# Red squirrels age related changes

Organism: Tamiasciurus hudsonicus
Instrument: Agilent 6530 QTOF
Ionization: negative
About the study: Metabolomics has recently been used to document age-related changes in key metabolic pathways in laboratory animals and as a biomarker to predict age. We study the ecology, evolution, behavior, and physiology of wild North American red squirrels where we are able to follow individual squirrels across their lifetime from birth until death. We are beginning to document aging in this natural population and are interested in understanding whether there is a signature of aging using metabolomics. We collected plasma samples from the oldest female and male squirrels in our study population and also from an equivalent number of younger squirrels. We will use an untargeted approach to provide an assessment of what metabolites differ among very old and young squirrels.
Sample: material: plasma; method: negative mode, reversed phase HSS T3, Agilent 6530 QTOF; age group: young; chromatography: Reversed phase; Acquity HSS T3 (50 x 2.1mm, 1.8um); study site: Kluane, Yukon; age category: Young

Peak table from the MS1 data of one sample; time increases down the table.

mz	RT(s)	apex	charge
533.241	951	6.4e3	1
401.216	951	3.8e3	1
219.848	953	1.7e3	-
187.134	954	1.0e4	1
512.269	954	7.4e3	-
272.170	954	3.7e3	-
513.271	955	4.2e3	-
253.144	955	1.1e4	1
509.241	955	6.3e3	-
521.207	958	2.5e3	1
351.216	958	1.6e3	-
353.232	959	2.1e3	-
495.259	960	3.7e3	-
530.280	960	8.7e3	1
511.254	961	4.8e3	-
226.144	962	3.1e3	-
331.156	962	4.2e3	1
253.108	963	8.8e3	1
243.077	963	4.0e3	-
491.194	964	4.7e3	1
263.071	964	4.5e3	1
497.275	964	4.3e3	1
507.225	965	4.6e3	1
309.070	966	3.6e3	-
413.217	966	3.1e3	1
271.191	966	3.0e3	1
567.186	969	2.4e3	1
401.218	969	3.7e3	1
529.302	971	4.3e3	1
514.283	972	1.0e4	1
495.184	972	1.6e3	-
497.276	972	8.2e3	1
533.238	972	2.7e3	1
346.259	975	3.4e3	-
345.226	976	2.8e3	-
495.258	977	3.1e3	-
409.222	977	1.9e3	1
401.218	978	9.2e3	1
365.198	980	2.0e3	-
559.288	981	2.9e3	1
527.278	981	3.3e3	-
529.273	981	1.6e3	-
775.677	983	1.0e4	1
639.198	983	1.7e3	1
229.144	984	3.3e3	1
453.213	984	2.0e3	1
509.244	985	8.3e3	1
496.270	987	1.8e3	-
497.274	988	2.2e3	1
493.244	989	2.4e3	1
469.209	990	2.3e3	1
513.189	990	7.4e3	1
555.154	990	4.8e3	1
591.204	990	3.9e3	1
991.485	990	3.7e3	1
339.254	990	3.7e3	1
585.188	990	2.4e3	1
933.446	991	7.5e3	1
581.174	991	2.1e3	-
554.146	991	2.1e3	-
477.211	991	1.6e3	-
349.201	993	2.0e3	-
240.160	993	1.7e3	-
415.198	993	9.7e3	1
507.225	993	3.1e3	1
275.166	994	1.2e4	1
343.156	994	1.6e3	-
514.284	996	1.0e4	1
449.175	996	1.9e3	-
288.196	998	3.5e3	1
413.217	999	4.0e3	1
509.259	999	2.7e3	-
511.256	1001	3.0e3	-
347.185	1001	3.0e3	-
229.144	1003	5.5e3	1
215.165	1003	1.8e3	-
211.133	1003	1.8e3	-
365.230	1004	2.3e3	-
239.129	1005	1.1e4	1
509.266	1005	2.8e3	-
399.232	1005	5.6e3	1
231.160	1007	1.7e3	-
343.194	1007	2.8e3	1
637.359	1009	5.6e3	1
345.228	1009	3.6e3	-
638.359	1010	2.3e3	1
134.892	1010	1.8e3	-
569.203	1011	3.5e3	1
242.946	1011	1.9e3	-
415.231	1011	1.7e3	-
255.159	1012	5.6e3	1
507.224	1013	3.5e3	1
257.175	1013	1.7e3	-
333.207	1014	4.1e3	1
347.185	1014	1.7e3	-
509.254	1015	5.7e3	-
477.212	1015	1.8e3	1
523.220	1015	2.4e3	1
365.209	1016	2.4e3	1
397.219	1017	2.0e3	1
429.212	1018	3.1e3	1
687.360	1020	1.0e4	1
401.136	1020	6.2e3	1
709.341	1020	3.4e3	1
479.152	1020	3.2e3	1
473.135	1020	2.2e3	-
443.103	1020	2.0e3	1
379.154	1020	5.6e3	1
709.344	1020	3.7e3	1
469.122	1020	1.7e3	-
219.847	1021	1.9e3	1
231.160	1021	2.2e3	-
531.281	1021	1.7e3	1
561.200	1022	3.2e3	1
512.265	1022	2.3e3	-
347.177	1022	1.7e3	1
511.258	1022	3.4e3	-
397.165	1022	1.8e3	-
510.275	1023	1.7e3	-
637.358	1023	2.1e3	1
335.222	1024	4.1e3	1
407.279	1024	3.2e3	1
327.217	1024	2.0e3	1
299.186	1025	2.0e3	-
413.218	1026	7.5e3	1
405.214	1026	3.9e3	1
495.260	1027	4.4e3	-
239.129	1027	4.2e3	-
201.149	1028	7.8e3	1
376.156	1028	2.2e3	-
410.140	1029	2.4e3	-
550.322	1029	2.0e3	1
507.224	1030	1.0e4	1
345.207	1030	4.3e3	1
333.207	1031	3.6e3	1
625.359	1031	1.7e3	1
402.250	1031	2.5e3	-
242.947	1031	1.6e3	-
491.229	1032	3.7e3	1
337.132	1032	2.6e3	1
331.243	1032	2.0e3	-
561.234	1033	2.4e3	1
365.208	1033	1.9e3	-
397.218	1033	1.9e3	-
215.165	1034	5.6e3	1
274.184	1034	3.2e3	1
301.202	1034	2.7e3	1
389.087	1034	1.7e3	-
219.847	1036	1.8e3	-
351.216	1037	2.0e3	1
514.281	1037	6.6e3	1
331.189	1038	6.5e3	1
511.258	1038	3.2e3	-
498.289	1041	6.6e3	-
213.149	1041	3.7e3	1
347.187	1041	3.0e3	-
134.865	1042	2.5e3	-
496.272	1042	2.3e3	-
495.259	1044	2.0e3	-
161.045	1045	2.3e3	-
177.164	1045	2.1e3	-
497.276	1045	1.9e3	-
298.185	1046	5.9e3	1
494.257	1046	2.4e3	-
426.225	1046	2.1e3	-
334.165	1046	2.0e3	-
231.160	1046	1.9e3	-
427.229	1047	1.9e3	-
511.258	1047	2.0e3	-
309.171	1048	9.8e3	1
429.212	1049	3.0e3	-
223.110	1049	2.6e3	-
375.275	1049	2.5e3	1
247.088	1049	2.1e3	-
256.124	1049	2.0e3	-
245.092	1050	6.7e3	-
397.256	1050	2.8e3	1
141.128	1050	2.4e3	-
323.108	1050	2.4e3	-
523.259	1050	2.1e3	1
317.093	1050	2.0e3	-
349.202	1050	3.6e3	1
270.056	1050	2.0e3	-
413.217	1051	2.5e3	1
391.232	1052	2.5e3	1
333.207	1053	7.9e3	1
676.337	1053	5.5e3	-
415.233	1054	5.7e3	1
329.156	1055	2.1e3	-
677.340	1055	2.0e3	-
241.180	1055	1.9e3	-
479.247	1055	1.7e3	1
361.165	1055	2.7e3	-
467.231	1056	1.7e3	-
469.227	1058	4.0e3	1
441.213	1058	2.5e3	-
381.261	1059	2.3e3	-
164.926	1059	1.9e3	-
483.220	1059	1.8e3	-
264.982	1060	3.9e3	-
266.979	1060	3.0e3	-
242.946	1060	1.6e3	-
415.215	1060	4.6e3	1
555.222	1061	2.6e3	1
541.336	1061	2.4e3	-
263.072	1061	2.9e3	-
215.164	1061	1.9e3	-
263.070	1062	3.0e3	-
511.258	1062	2.1e3	-
498.290	1062	7.2e3	-
201.149	1063	1.8e3	-
207.051	1063	1.7e3	-
269.839	1063	1.6e3	-
499.292	1064	2.5e3	-
309.171	1067	3.4e3	1
249.149	1067	1.2e4	1
491.231	1068	3.4e3	1
631.239	1068	2.0e3	-
331.192	1068	5.5e3	1
351.217	1069	8.5e3	1
163.897	1070	1.9e3	-
221.946	1070	3.1e3	-
243.160	1070	1.7e3	-
293.176	1071	8.2e3	1
514.284	1071	6.1e3	1
265.146	1071	3.8e3	-
325.201	1071	2.0e3	1
527.277	1072	2.2e3	-
333.207	1072	4.5e3	1
653.354	1073	1.8e3	1
590.318	1073	2.4e3	-
329.233	1074	3.0e3	-
495.260	1075	1.0e4	1
306.077	1075	4.9e3	-
415.232	1075	2.4e3	1
251.165	1075	2.1e3	1
627.206	1077	4.8e3	1
511.258	1077	1.9e3	-
403.249	1078	4.7e3	1
349.204	1079	4.7e3	1
342.211	1079	4.1e3	-
627.374	1079	4.7e3	1
395.207	1079	1.9e3	-
531.310	1082	3.0e3	1
512.269	1083	3.1e3	1
350.104	1084	5.8e3	1
215.164	1086	1.8e3	-
180.973	1086	2.7e3	-
525.342	1086	2.3e3	-
327.217	1087	4.0e3	1
499.292	1087	1.8e3	-
655.298	1087	9.4e3	1
564.339	1087	8.9e3	1
259.191	1087	2.0e3	-
243.160	1088	8.9e3	1
575.318	1088	2.1e3	1
513.264	1089	2.2e3	-
257.175	1089	3.8e3	1
417.229	1089	1.7e3	-
496.274	1090	5.9e3	1
329.233	1091	3.4e3	1
201.149	1092	4.0e3	1
599.272	1092	1.9e3	1
635.342	1094	2.9e3	1
134.892	1094	2.2e3	-
399.179	1095	1.7e3	1
285.126	1096	5.8e3	1
491.230	1096	3.4e3	1
361.187	1097	4.1e3	1
493.245	1097	3.4e3	1
335.221	1097	3.2e3	1
289.122	1097	1.6e3	-
255.160	1098	2.4e3	-
333.206	1098	9.9e3	1
419.237	1098	2.6e3	1
281.137	1098	2.1e3	-
498.289	1099	1.1e4	1
465.214	1099	2.4e3	1
253.181	1101	3.6e3	-
637.358	1101	3.5e3	1
327.217	1101	1.9e3	-
671.292	1101	1.8e3	1
242.949	1101	1.7e3	-
651.338	1102	3.6e3	1
531.310	1102	2.6e3	1
541.338	1102	6.9e3	1
134.889	1103	2.0e3	-
325.201	1104	2.5e3	-
349.204	1104	2.4e3	-
174.956	1104	7.4e3	1
509.274	1104	2.3e3	1
493.243	1104	1.9e3	-
479.267	1105	2.5e3	1
660.168	1105	2.2e3	1
102.956	1105	2.0e3	-
479.264	1105	2.2e3	1
233.862	1107	1.8e3	-
215.869	1109	2.5e3	-
640.229	1109	2.3e3	-
267.160	1109	2.2e3	-
477.250	1109	3.6e3	1
163.897	1109	2.1e3	-
345.193	1110	4.1e3	1
201.889	1110	1.8e3	-
572.242	1110	9.0e3	1
650.259	1110	5.1e3	-
361.187	1110	4.6e3	-
627.374	1110	3.0e3	-
219.847	1110	2.4e3	1
265.852	1110	1.7e3	-
644.242	1111	4.4e3	1
207.836	1111	3.8e3	-
614.210	1111	2.6e3	-
213.149	1111	1.9e3	-
629.223	1112	1.9e3	-
205.840	1112	4.0e3	-
160.842	1113	8.8e3	1
402.286	1113	7.8e3	1
491.209	1113	1.9e3	-
255.822	1113	8.3e3	-
257.819	1113	7.1e3	-
333.205	1113	4.8e3	1
259.816	1113	2.9e3	-
686.100	1113	2.4e3	1
269.839	1113	1.8e3	-
271.835	1113	1.7e3	-
195.811	1114	1.1e4	-
997.445	1114	6.7e3	1
300.200	1114	4.9e3	1
838.492	1114	1.8e3	1
722.077	1114	1.7e3	1
199.804	1114	5.3e3	-
153.868	1114	2.6e3	-
975.473	1114	2.1e3	-
564.068	1114	1.8e3	-
560.068	1115	1.1e4	1
600.039	1115	6.0e3	1
554.101	1115	2.5e3	-
155.865	1115	1.6e3	-
893.394	1115	8.0e3	1
134.893	1115	3.1e3	-
565.160	1116	2.5e3	1
164.836	1116	2.4e3	-
459.203	1116	1.9e3	-
493.163	1116	4.4e3	-
571.178	1116	2.4e3	-
982.990	1116	2.2e3	1
119.036	1117	9.6e3	1
229.180	1117	1.8e3	-
637.357	1118	1.7e3	1
640.229	1119	1.9e3	-
627.373	1119	1.9e3	1
651.328	1120	3.7e3	1
303.217	1120	3.1e3	1
311.222	1120	2.3e3	-
173.926	1121	1.7e3	-
313.238	1122	2.4e3	1
215.869	1122	2.5e3	-
253.180	1122	2.4e3	-
494.256	1122	1.7e3	-
493.247	1123	2.5e3	-
233.862	1124	1.8e3	-
475.285	1125	6.9e3	1
345.193	1125	6.7e3	1
419.230	1125	2.1e3	1
665.391	1125	2.7e3	1
463.145	1125	2.2e3	1
531.307	1125	2.1e3	1
541.338	1126	5.0e3	1
433.188	1126	4.4e3	1
401.183	1126	2.1e3	1
321.077	1126	7.4e3	1
242.946	1126	1.8e3	-
227.165	1126	1.7e3	-
174.955	1128	6.6e3	1
269.175	1128	2.9e3	-
134.864	1128	1.6e3	-
164.926	1128	1.7e3	-
497.275	1129	3.5e3	-
498.283	1129	2.3e3	-
178.976	1129	2.1e3	-
498.288	1129	2.3e3	-
495.260	1129	2.0e3	1
491.293	1129	1.9e3	-
349.202	1130	1.8e3	-
239.165	1130	1.7e3	-
493.313	1131	2.6e3	-
511.258	1131	1.8e3	-
327.217	1131	6.5e3	1
343.248	1131	3.7e3	-
180.973	1131	2.9e3	-
411.204	1132	8.4e3	1
333.205	1132	6.9e3	1
351.217	1132	5.0e3	1
373.202	1132	8.6e3	1
627.375	1134	9.2e3	1
140.986	1134	2.1e3	-
413.218	1135	2.8e3	-
379.214	1135	2.3e3	-
503.286	1135	1.6e3	-
